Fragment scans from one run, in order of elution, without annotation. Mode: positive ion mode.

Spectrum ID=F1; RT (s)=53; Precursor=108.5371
#Mass Relative
100.959 362
96.010 459
90.946 1000
90.893 92
89.964 465
88.022 438
79.018 492

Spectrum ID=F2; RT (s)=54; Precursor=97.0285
#Mass Relative
97.008 1000

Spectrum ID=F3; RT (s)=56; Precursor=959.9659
#Mass Relative
959.961 1000
957.993 107
859.567 49
757.353 170
748.933 123
732.699 107
697.180 216
336.331 44
335.033 37
205.169 26
157.082 214

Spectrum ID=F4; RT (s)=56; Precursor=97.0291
#Mass Relative
81.343 1000

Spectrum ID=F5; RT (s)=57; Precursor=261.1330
#Mass Relative
261.130 1000
248.949 95
242.947 59
237.067 104
231.927 39
230.927 101
226.931 40
221.927 64
220.051 66
209.062 63
194.909 38
183.017 76

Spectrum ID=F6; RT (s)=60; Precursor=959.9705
#Mass Relative
959.968 1000
957.996 210
869.190 32
855.127 187
849.105 158
837.994 121
804.211 173
799.655 171
791.329 46
706.742 125
669.209 162
593.721 60
552.102 71
468.835 166
433.944 94
432.340 126
348.812 32
255.134 32

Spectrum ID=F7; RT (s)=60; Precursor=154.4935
#Mass Relative
144.029 917
137.074 326
133.979 1000
131.973 139
125.989 426
115.009 352
106.967 378

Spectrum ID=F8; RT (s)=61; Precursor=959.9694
#Mass Relative
959.969 1000
958.010 259
946.398 23
922.001 127
913.646 51
894.618 116
885.688 30
829.330 102
543.743 231
498.500 118
357.924 75
294.069 30
141.052 28

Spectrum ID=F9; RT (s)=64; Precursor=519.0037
#Mass Relative
516.501 303
508.530 235
508.295 365
507.991 241
507.502 1000
498.978 203
498.651 256
498.463 344
492.770 315
474.804 179
471.803 271
466.932 303
430.850 197
425.830 168
423.039 177
413.299 262
409.990 209
376.811 194
353.829 279
321.929 171
308.892 185
285.869 226

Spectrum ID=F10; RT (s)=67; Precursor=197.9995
#Mass Relative
198.000 1000
188.967 228
184.960 759
181.078 449
170.966 519
170.100 437
153.007 861
152.951 588
138.962 171
125.035 778

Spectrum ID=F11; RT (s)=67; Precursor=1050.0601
#Mass Relative
1024.026 85
1023.954 73
1006.977 92
1006.029 52
1005.957 60
967.579 84
962.033 113
943.985 174
942.876 121
937.604 105
883.792 45
864.142 46
857.656 98
843.628 112
836.446 156
820.667 57
804.011 117
197.954 68
133.077 89
130.158 53
130.064 250
129.054 1000

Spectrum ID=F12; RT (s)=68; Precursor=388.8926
#Mass Relative
388.888 930
387.264 412
375.882 272
372.893 282
372.845 292
371.885 243
370.881 1000
368.882 302
366.868 286
359.249 871
357.868 355
352.081 279
350.874 708
336.873 365
332.862 342
321.889 249
310.882 302
300.890 256
292.922 326
290.895 309
270.922 269
263.881 551

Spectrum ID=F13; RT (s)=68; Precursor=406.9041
#Mass Relative
405.290 241
390.351 374
388.893 671
380.368 422
372.874 281
370.878 269
359.239 321
353.868 570
352.864 317
346.403 522
345.896 514
336.892 546
334.396 285
332.868 1000
324.845 201
316.851 691
316.811 193
311.917 289
310.923 321
308.899 385
242.946 337
241.941 442

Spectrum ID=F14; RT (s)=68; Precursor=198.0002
#Mass Relative
197.998 193
194.996 106
184.960 257
175.996 111
175.971 331
174.973 1000
153.968 166
134.099 132
105.069 166

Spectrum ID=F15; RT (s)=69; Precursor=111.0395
#Mass Relative
98.105 223
97.026 1000
91.031 956
88.024 898
79.936 198
79.017 962
74.979 611

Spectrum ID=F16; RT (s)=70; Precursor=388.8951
#Mass Relative
388.896 1000
387.268 148
379.885 133
372.875 125
370.888 475
369.886 125
368.882 415
360.865 190
354.873 176
352.868 160
350.878 209
347.252 142
339.883 161
336.855 166
332.869 146
318.863 266
316.856 118
314.855 221
306.811 158
297.893 140
285.831 134
255.868 172

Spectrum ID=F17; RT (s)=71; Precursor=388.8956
#Mass Relative
388.892 907
372.912 595
369.887 334
360.878 502
354.881 751
352.869 1000
350.868 628
341.866 323
336.877 424
334.891 297
332.864 427
330.880 316
316.911 390
314.842 442
311.877 401
306.971 316
304.853 297
304.238 316
275.860 294
272.155 327
262.876 309
256.886 442

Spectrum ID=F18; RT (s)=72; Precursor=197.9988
#Mass Relative
180.970 161
175.984 129
174.980 1000
172.970 204
156.960 270
152.952 185
149.021 280
127.061 122
107.087 238

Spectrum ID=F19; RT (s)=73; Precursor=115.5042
#Mass Relative
115.504 1000
104.031 735
97.491 294
94.988 186
88.343 176

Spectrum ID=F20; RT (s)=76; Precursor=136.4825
#Mass Relative
118.938 244
115.008 1000

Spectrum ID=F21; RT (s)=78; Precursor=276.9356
#Mass Relative
276.939 228
275.102 225
267.956 266
266.953 398
266.892 284
260.870 214
254.971 196
253.966 129
252.960 281
249.073 225
248.935 190
239.937 444
234.955 754
231.990 172
230.935 228
219.927 251
216.970 436
216.941 225
212.917 371
203.913 287
194.909 1000
119.048 278

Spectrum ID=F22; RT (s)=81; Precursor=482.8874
#Mass Relative
482.888 687
481.256 218
480.829 239
466.884 322
464.871 793
463.841 279
462.841 425
455.811 287
447.871 259
446.862 641
429.848 273
428.850 1000
419.495 339
417.817 307
410.834 328
406.845 293
405.871 331
392.819 339
386.883 451
368.891 365
352.286 239
345.973 259

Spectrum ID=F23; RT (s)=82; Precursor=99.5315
#Mass Relative
97.105 138
97.027 87
91.029 226
88.023 1000
87.004 308
80.990 203

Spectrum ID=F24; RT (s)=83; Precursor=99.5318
#Mass Relative
97.030 375
91.029 131
88.022 1000
80.993 812

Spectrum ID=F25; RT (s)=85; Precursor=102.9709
#Mass Relative
102.968 193
88.026 158
85.968 254
84.960 1000
79.018 296

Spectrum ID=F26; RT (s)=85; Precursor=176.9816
#Mass Relative
176.981 1000
174.999 163
174.976 100
158.972 168
155.070 133
147.040 140
146.962 164
132.037 208
125.002 150
116.977 128
106.996 98

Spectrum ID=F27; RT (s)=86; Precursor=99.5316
#Mass Relative
97.025 863
96.008 412
90.873 82
88.022 1000
87.002 262
79.019 468

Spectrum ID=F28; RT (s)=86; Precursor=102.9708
#Mass Relative
102.969 306
97.030 169
88.024 220
84.961 1000

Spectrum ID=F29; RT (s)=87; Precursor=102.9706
#Mass Relative
102.973 426
90.526 135
84.958 1000
79.018 225

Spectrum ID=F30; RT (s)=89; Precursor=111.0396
#Mass Relative
99.945 582
97.027 699
88.022 1000

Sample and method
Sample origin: Homo sapiens
Mass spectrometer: maXis
Sample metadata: clinical group: healthy; extract: ethanol-water 1:1; material: facial skin swab; method: C18 reverse phase, ESI positive, maXis
Project: Shiseido skin samples
Tags: skin, beauty products
